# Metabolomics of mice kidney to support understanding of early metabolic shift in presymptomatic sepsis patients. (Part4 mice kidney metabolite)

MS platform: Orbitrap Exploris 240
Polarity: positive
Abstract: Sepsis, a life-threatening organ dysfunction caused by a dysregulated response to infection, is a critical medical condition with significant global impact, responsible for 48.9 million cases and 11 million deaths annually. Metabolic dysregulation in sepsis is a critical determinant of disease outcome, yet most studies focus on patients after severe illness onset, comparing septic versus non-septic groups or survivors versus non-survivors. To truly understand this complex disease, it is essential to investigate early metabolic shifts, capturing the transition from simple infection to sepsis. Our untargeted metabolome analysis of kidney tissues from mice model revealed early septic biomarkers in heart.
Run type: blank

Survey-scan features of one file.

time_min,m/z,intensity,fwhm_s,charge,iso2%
10.87,424.364,3.3e5,7,-,-
10.87,746.564,1.1e5,4,-,-
10.87,146.081,9.0e4,80,-,-
10.87,434.852,8.6e4,22,-,-
10.87,760.463,7.2e4,8,-,-
10.87,207.159,6.8e4,6,-,-
10.87,197.117,6.5e4,10,-,-
10.89,463.343,1.5e5,5,2,-
10.89,380.337,1.5e5,24,-,-
10.89,363.311,9.0e4,5,-,-
10.89,319.284,8.3e4,24,-,-
10.89,193.122,7.9e4,37,-,-
10.89,702.537,6.5e4,8,-,-
10.89,181.987,6.2e4,10,-,-
10.90,602.430,1.1e5,6,-,-
10.90,580.416,8.9e4,9,-,-
10.90,291.232,8.4e4,5,-,-
10.90,336.311,7.1e4,9,-,-
10.90,255.158,6.9e4,13,-,-
10.91,558.403,9.3e4,9,-,-
10.91,477.301,9.0e4,26,-,-
10.91,70.065,7.4e4,28,-,-
10.91,220.935,6.9e4,15,-,-
10.91,653.407,6.5e4,7,-,-
10.92,441.330,1.6e5,5,2,-
10.92,163.075,6.8e4,6,-,-
10.92,565.855,6.4e4,7,-,-
10.92,172.170,6.1e4,7,-,-
10.93,540.447,3.7e5,5,1,-
10.93,620.404,2.6e5,5,-,-
10.93,820.600,9.9e4,3,-,-
10.93,528.768,6.6e4,20,-,-
10.93,380.301,6.1e4,6,-,-
10.94,536.390,9.3e4,7,-,-
10.94,535.335,8.8e4,34,-,-
10.94,359.243,7.3e4,20,-,-
10.94,472.780,5.5e4,4,-,-
10.95,399.359,5.1e5,5,1,-
10.95,421.340,1.3e5,4,-,-
10.95,193.143,8.3e4,15,-,-
